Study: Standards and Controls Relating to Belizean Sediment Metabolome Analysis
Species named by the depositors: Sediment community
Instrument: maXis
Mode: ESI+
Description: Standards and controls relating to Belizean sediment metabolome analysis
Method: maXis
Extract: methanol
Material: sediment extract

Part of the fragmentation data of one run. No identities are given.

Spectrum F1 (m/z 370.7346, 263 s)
87.0414 <5>
89.0577 <97>
90.0593 <9>
102.0589 <6>
103.0787 <5>
124.0804 <24>
133.0846 <62>
144.0777 <26>
146.0926 <13>
147.0954 <7>
149.1300 <6>
155.0992 <16>
166.0912 <25>
168.1093 <5>
177.1122 <100>
188.1006 <27>
199.1238 <27>
210.1158 <24>
221.1360 <12>
232.1308 <11>
243.1516 <20>
254.1093 <5>
287.1780 <11>
309.1886 <8>
340.2086 <5>
351.2289 <5>
355.0738 <5>
357.1355 <6>
362.2197 <65>
362.7215 <23>
369.1807 <11>

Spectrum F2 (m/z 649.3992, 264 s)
86.0958 <17>
87.0386 <10>
89.0576 <39>
103.0742 <54>
117.0885 <7>
133.0847 <83>
136.0989 <8>
139.0598 <7>
141.1080 <8>
147.1015 <43>
165.0716 <8>
177.1103 <34>
184.0640 <9>
203.1277 <11>
219.1208 <14>
227.0712 <8>
253.1645 <10>
265.1626 <12>
297.1892 <11>
309.1691 <8>
327.2049 <9>
353.2220 <7>
372.1023 <9>
376.1899 <10>
397.2441 <12>
429.4743 <7>
455.2421 <8>
477.1363 <16>
486.2907 <8>
531.2032 <7>
553.1962 <8>
561.0687 <9>
577.2260 <9>
595.8126 <8>
647.8580 <13>
649.3949 <100>

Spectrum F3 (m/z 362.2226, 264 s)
80.0536 <21>
89.0590 <99>
102.0657 <17>
111.0722 <5>
124.0792 <24>
133.0847 <100>
134.0881 <7>
146.0936 <18>
155.0983 <39>
163.0744 <5>
164.1048 <5>
168.1084 <11>
177.1117 <80>
178.1149 <4>
199.1231 <26>
221.1362 <19>
243.1525 <13>
265.1682 <5>
269.1338 <5>
362.2188 <13>

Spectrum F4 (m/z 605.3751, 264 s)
89.0554 <22>
103.0736 <69>
104.0739 <4>
105.0552 <5>
117.0879 <4>
121.0901 <5>
131.0006 <5>
133.0845 <69>
146.0920 <4>
147.1003 <53>
148.1013 <7>
175.0935 <13>
177.1132 <51>
191.1292 <24>
221.1368 <19>
235.1568 <8>
265.1763 <7>
274.1516 <4>
279.1814 <4>
300.1443 <5>
353.2155 <9>
354.2213 <7>
381.1143 <5>
397.2512 <7>
433.9249 <4>
491.2175 <6>
499.3173 <4>
505.7468 <5>
510.1888 <5>
517.3158 <6>
526.1826 <5>
567.7634 <5>
571.8616 <4>
586.9874 <6>
589.7467 <4>
605.3727 <100>

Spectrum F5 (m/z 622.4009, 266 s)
87.0410 <2>
89.0579 <13>
90.0604 <1>
103.0737 <13>
104.0780 <1>
117.0880 <1>
133.0845 <7>
147.0978 <3>
160.1093 <1>
165.0501 <1>
177.1127 <4>
187.1552 <1>
191.1231 <1>
213.9304 <1>
221.1389 <1>
309.1859 <1>
353.2117 <1>
393.9700 <1>
605.3735 <18>
606.3828 <5>
607.3880 <1>
622.4005 <100>

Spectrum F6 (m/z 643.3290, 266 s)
87.0388 <1>
114.0613 <1>
129.1017 <1>
141.0683 <1>
165.0763 <1>
177.0729 <1>
200.1189 <1>
210.1193 <1>
249.1297 <1>
309.1128 <1>
313.0101 <1>
318.6859 <1>
323.7292 <1>
341.1219 <1>
375.1759 <1>
383.0977 <1>
385.2399 <1>
407.1909 <1>
426.2375 <1>
449.7279 <1>
486.1790 <1>
514.1503 <1>
551.2534 <1>
552.1855 <1>
566.2629 <1>
569.3261 <1>
585.1359 <1>
601.6252 <1>
618.1059 <1>
622.1136 <1>
639.9893 <1>
640.8481 <1>
641.2305 <1>
641.3369 <2>
641.7631 <1>
643.3303 <100>

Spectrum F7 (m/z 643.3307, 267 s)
133.0865 <2>
165.0607 <1>
171.1166 <1>
208.1454 <1>
209.0895 <1>
216.0997 <1>
219.0775 <1>
243.1562 <1>
261.0130 <1>
304.1691 <1>
322.1189 <2>
332.0730 <1>
336.1427 <1>
385.1480 <1>
397.0894 <1>
444.1898 <1>
482.2133 <1>
506.6928 <2>
512.9301 <1>
526.2880 <1>
527.1351 <1>
550.2977 <1>
562.2134 <2>
564.7465 <1>
575.2004 <2>
579.7736 <1>
622.9013 <1>
625.2475 <1>
627.2106 <1>
628.3514 <2>
638.8248 <1>
640.4098 <1>
641.0833 <1>
641.2963 <2>
641.3328 <1>
643.3308 <100>

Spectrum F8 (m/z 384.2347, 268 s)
80.0535 <10>
89.0582 <75>
90.0632 <12>
102.0668 <12>
111.0750 <9>
124.0822 <23>
133.0861 <71>
134.0875 <8>
146.0943 <20>
147.0431 <8>
152.1033 <8>
155.0972 <36>
156.1020 <14>
171.1177 <10>
177.1112 <100>
199.1198 <22>
199.1500 <9>
213.0982 <9>
221.1346 <38>
233.1268 <9>
243.1516 <13>
245.1430 <11>
265.1670 <10>
288.1764 <10>
301.1400 <10>
309.1881 <12>
323.0553 <9>
327.2008 <8>
336.6825 <9>
340.7091 <10>
348.1871 <8>
357.0910 <9>
359.6813 <8>
364.0349 <9>
367.0715 <8>
375.1193 <11>

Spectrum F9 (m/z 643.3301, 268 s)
84.0809 <5>
89.0576 <4>
110.0715 <4>
154.0802 <4>
169.0986 <5>
225.1194 <7>
234.1250 <4>
247.0463 <3>
288.0936 <4>
292.9164 <3>
310.0954 <3>
313.1564 <3>
315.1480 <3>
345.1276 <3>
359.1959 <4>
367.1497 <4>
370.1357 <4>
385.2317 <4>
390.6695 <4>
391.1145 <3>
425.1711 <4>
429.0954 <5>
462.1840 <4>
578.7194 <3>
581.5750 <4>
595.3113 <4>
605.1825 <4>
605.6899 <4>
613.6617 <4>
616.7964 <3>
626.2727 <4>
629.7845 <3>
633.2489 <4>
641.2361 <4>
641.3379 <21>
643.3290 <100>

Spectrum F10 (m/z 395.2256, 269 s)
80.0526 <11>
89.0583 <100>
91.0725 <8>
124.0788 <13>
131.0685 <10>
133.0857 <66>
134.0872 <14>
135.0985 <11>
144.0749 <32>
155.0989 <16>
166.0895 <80>
175.0957 <8>
177.1128 <80>
188.1010 <59>
189.1089 <12>
199.1171 <10>
207.0982 <7>
208.1451 <8>
210.1125 <42>
221.1377 <37>
225.1109 <8>
232.1284 <29>
243.1515 <12>
254.1396 <15>
255.1190 <7>
265.1661 <11>
276.1537 <10>
318.6994 <7>
340.7091 <8>
366.6918 <9>
384.2348 <17>
384.7386 <10>
385.2342 <7>

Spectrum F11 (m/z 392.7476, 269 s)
80.0533 <16>
89.0349 <8>
89.0572 <100>
103.0387 <8>
107.0676 <7>
121.0659 <7>
124.0784 <10>
133.0840 <100>
144.0734 <14>
155.0991 <15>
164.1045 <7>
166.0873 <38>
168.1017 <9>
177.1126 <29>
178.1062 <8>
185.0917 <8>
188.1025 <25>
195.1313 <7>
199.1278 <19>
210.1167 <37>
221.1402 <43>
232.1309 <18>
243.1498 <25>
265.1629 <8>
276.1555 <12>
291.1681 <6>
340.2024 <11>
384.2377 <49>
384.7346 <18>
391.2105 <18>

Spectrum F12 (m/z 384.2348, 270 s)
80.0526 <11>
87.0416 <8>
89.0577 <78>
90.0617 <5>
102.0667 <27>
124.0786 <11>
131.0680 <8>
133.0849 <100>
146.0930 <7>
155.0983 <34>
164.1042 <8>
168.1075 <10>
177.1111 <65>
199.1239 <16>
221.1384 <26>
243.1455 <5>
265.1626 <6>
384.2304 <13>
